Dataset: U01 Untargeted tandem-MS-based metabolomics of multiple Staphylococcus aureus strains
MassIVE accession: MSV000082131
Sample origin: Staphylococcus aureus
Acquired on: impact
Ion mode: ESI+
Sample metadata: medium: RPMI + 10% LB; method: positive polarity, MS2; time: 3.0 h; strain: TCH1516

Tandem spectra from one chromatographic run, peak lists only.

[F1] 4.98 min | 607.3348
230.114:100 337.222:33 217.132:24 183.148:21 213.086:20 155.082:19 185.168:15 365.219:15 231.113:10 245.132:9 213.160:8 136.075:8 240.172:8 252.130:7 261.121:7 338.223:7 594.324:7 399.209:7

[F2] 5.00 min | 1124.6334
926.495:100 1124.630:89 781.460:54 927.499:46 583.324:40 782.461:24 928.504:15 584.329:13 455.266:13 472.239:11 342.181:10 344.182:9 653.400:9 783.466:6 454.230:5 682.394:5 472.292:4 555.334:4

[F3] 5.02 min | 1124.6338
926.498:100 1124.636:87 781.462:51 927.502:49 583.325:40 782.466:24 928.504:14 455.265:12 344.183:12 584.328:11 472.245:10 653.407:9 342.182:8 682.394:6 472.290:6 454.229:6 783.471:5 585.331:4

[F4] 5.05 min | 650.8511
230.114:100 201.123:52 337.223:40 173.130:26 365.219:23 213.088:23 300.192:20 183.150:20 231.119:16 252.135:15 594.333:14 245.129:12 133.063:11 609.339:11 155.083:10 217.134:9 136.078:8 581.347:8

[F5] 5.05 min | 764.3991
244.129:100 229.155:15 365.219:15 337.223:12 245.129:12 263.142:9 230.114:9 147.073:8 326.199:7 510.257:6 609.331:6 538.379:6 366.218:5 197.127:5 664.321:5 656.323:5 217.129:4 173.127:4

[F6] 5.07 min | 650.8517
230.112:100 337.222:44 201.124:34 183.149:27 300.191:27 173.129:22 365.217:21 609.344:14 155.083:13 213.088:12 231.118:12 581.346:12 245.128:11 301.190:11 399.203:10 595.327:10 594.324:10 217.132:9

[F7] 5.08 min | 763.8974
244.129:100 245.131:21 147.077:19 337.226:14 656.333:9 512.282:7 222.120:7 130.049:7 609.332:6 263.141:6 245.102:6 411.209:6 657.341:6 233.129:6 366.218:5 300.111:5 369.215:5 396.194:5

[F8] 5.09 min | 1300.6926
594.322:100 1300.693:80 595.325:41 838.454:26 1071.587:25 365.221:25 1072.594:15 596.335:15 577.305:11 840.465:11 1001.525:10 594.234:10 609.343:10 338.223:9 440.244:9 1246.388:8 490.227:8 366.225:8

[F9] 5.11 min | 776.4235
245.113:100 583.322:21 296.195:18 725.421:18 230.113:16 626.351:14 246.116:12 331.165:10 455.264:9 355.162:9 169.133:8 367.266:7 608.339:7 472.298:7 707.416:6 430.233:6 213.086:6 697.437:6

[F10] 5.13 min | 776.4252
245.114:100 583.324:40 230.114:24 455.266:19 725.421:17 296.195:16 197.129:15 342.183:15 707.404:15 246.115:14 331.164:13 169.132:11 584.331:10 626.351:10 397.244:10 395.266:9 217.132:9 726.433:9

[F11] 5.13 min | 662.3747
245.114:100 496.315:25 397.244:23 583.319:18 298.177:17 455.267:12 355.162:11 246.115:11 555.327:10 478.299:8 456.273:7 230.108:7 280.167:7 398.251:7 584.319:6 199.108:6 120.080:6 197.130:6

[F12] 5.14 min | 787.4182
245.115:100 230.114:56 583.324:34 331.163:28 644.018:25 725.429:19 197.129:18 296.199:14 246.112:14 626.364:11 726.411:10 209.093:10 455.269:10 328.103:9 119.084:8 342.180:8 146.084:7 344.189:7

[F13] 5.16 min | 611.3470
245.113:100 583.322:34 197.130:33 169.135:27 342.183:26 296.195:20 246.117:19 584.324:17 455.273:16 555.328:13 472.286:11 427.269:10 395.264:10 492.318:9 297.200:8 201.123:7 393.250:7 396.265:7

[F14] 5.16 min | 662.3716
245.114:100 397.247:24 583.327:18 342.182:16 496.316:14 298.177:14 246.120:13 584.327:10 197.128:10 455.264:10 395.264:7 229.157:7 217.135:6 296.197:6 369.252:6 555.321:5 131.116:5 355.164:5

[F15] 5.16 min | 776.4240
245.115:100 583.325:35 230.115:31 296.200:27 169.134:17 725.413:17 342.184:16 707.420:14 244.133:13 626.358:13 246.119:12 455.274:11 298.180:10 195.111:9 726.426:9 584.331:9 708.404:8 183.150:8

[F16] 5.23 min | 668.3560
622.030:100 623.033:18 473.277:18 540.006:6

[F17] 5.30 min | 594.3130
245.113:100 342.183:35 583.320:23 455.273:17 217.129:15 427.267:14 120.079:13 584.329:11 169.136:11 314.192:11 241.156:11 211.141:11 212.110:10 246.114:10 244.124:10 343.183:10 472.286:9 148.059:8

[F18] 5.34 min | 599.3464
473.273:100 296.198:46 197.129:35 230.117:33 474.276:25 376.223:23 217.138:21 331.161:19 243.130:18 279.173:16 298.176:15 245.131:14 195.116:14 527.278:14 356.220:14 119.082:14 247.123:14 326.202:13

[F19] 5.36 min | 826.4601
344.182:100 583.325:41 725.417:36 296.199:23 584.327:21 227.101:21 707.411:21 199.110:18 230.114:16 626.352:13 608.347:13 331.163:12 627.357:12 726.427:11 245.125:11 455.262:11 395.264:11 229.116:10

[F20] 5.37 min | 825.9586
344.182:100 583.325:49 227.103:41 230.112:33 296.198:31 725.422:29 229.117:25 707.406:24 584.323:19 626.352:17 726.420:17 331.164:17 199.106:16 496.311:14 197.128:13 397.245:13 298.175:12 345.183:12

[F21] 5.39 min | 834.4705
344.181:100 227.103:39 296.199:33 583.324:32 725.421:27 230.116:22 345.186:22 331.161:19 584.334:18 707.407:17 298.174:13 821.412:13 708.402:13 726.417:12 626.345:11 229.153:11 496.313:10 229.123:10

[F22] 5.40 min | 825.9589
344.182:100 583.323:40 725.421:39 227.101:36 230.112:32 199.108:28 707.407:23 229.121:23 296.197:22 455.267:21 197.129:21 626.351:21 726.430:14 708.413:12 454.227:12 486.267:11 584.326:10 496.313:10

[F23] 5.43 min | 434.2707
199.076:100 296.195:85 197.128:80 171.047:55 169.132:47 395.266:45 393.253:24 367.276:20 195.116:20 120.079:17 294.181:17 171.149:16 396.273:15 184.135:14 172.048:13 297.201:13 199.141:13 368.276:10

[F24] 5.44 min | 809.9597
360.193:100 263.139:47 361.199:38 459.256:15 298.172:10 195.112:10 638.358:9 169.133:9 467.263:7 409.243:7 569.368:6 463.264:6 254.150:6 759.314:6 167.119:5 730.387:5 560.923:5 467.764:5

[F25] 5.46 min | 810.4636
360.193:100 263.138:32 361.197:21 200.138:17 326.209:14 245.118:13 126.056:11 296.195:9 167.119:8 537.300:8 308.195:8 638.349:8 789.394:8 229.152:7 147.083:6 186.127:6 233.117:6 215.142:6

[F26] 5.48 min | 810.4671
360.188:100 263.141:37 361.192:33 264.144:15 638.358:12 84.082:9 391.235:8 468.277:7 455.246:7 451.011:7 517.730:7 136.074:6 548.327:6 623.345:6 186.123:6 639.324:6 622.027:6 419.284:6

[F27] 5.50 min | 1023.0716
360.192:100 361.194:25 263.140:24 653.356:10 453.245:10 933.540:10 264.146:8 638.348:7 635.380:7 243.107:6 229.157:6 425.247:6 654.396:6 195.114:6 739.080:6 522.276:6 621.351:6 296.199:5

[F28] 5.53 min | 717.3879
245.114:100 409.207:70 583.322:43 508.280:35 169.134:33 381.215:25 455.269:25 480.279:18 310.141:17 410.209:17 292.128:14 358.214:14 246.116:14 427.268:13 342.179:12 197.129:11 509.275:10 120.082:10

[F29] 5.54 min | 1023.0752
360.192:100 263.140:21 361.196:18 654.351:10 653.369:8 459.257:7 453.252:7 635.349:6 750.427:5 638.358:5 792.211:4

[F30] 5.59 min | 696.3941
245.113:100 583.321:51 200.138:50 342.180:37 638.344:23 455.262:21 228.134:21 195.111:16 427.273:15 246.117:14 472.288:14 622.034:14 409.248:13 358.210:12 296.195:12 211.143:11 217.132:11 391.235:11
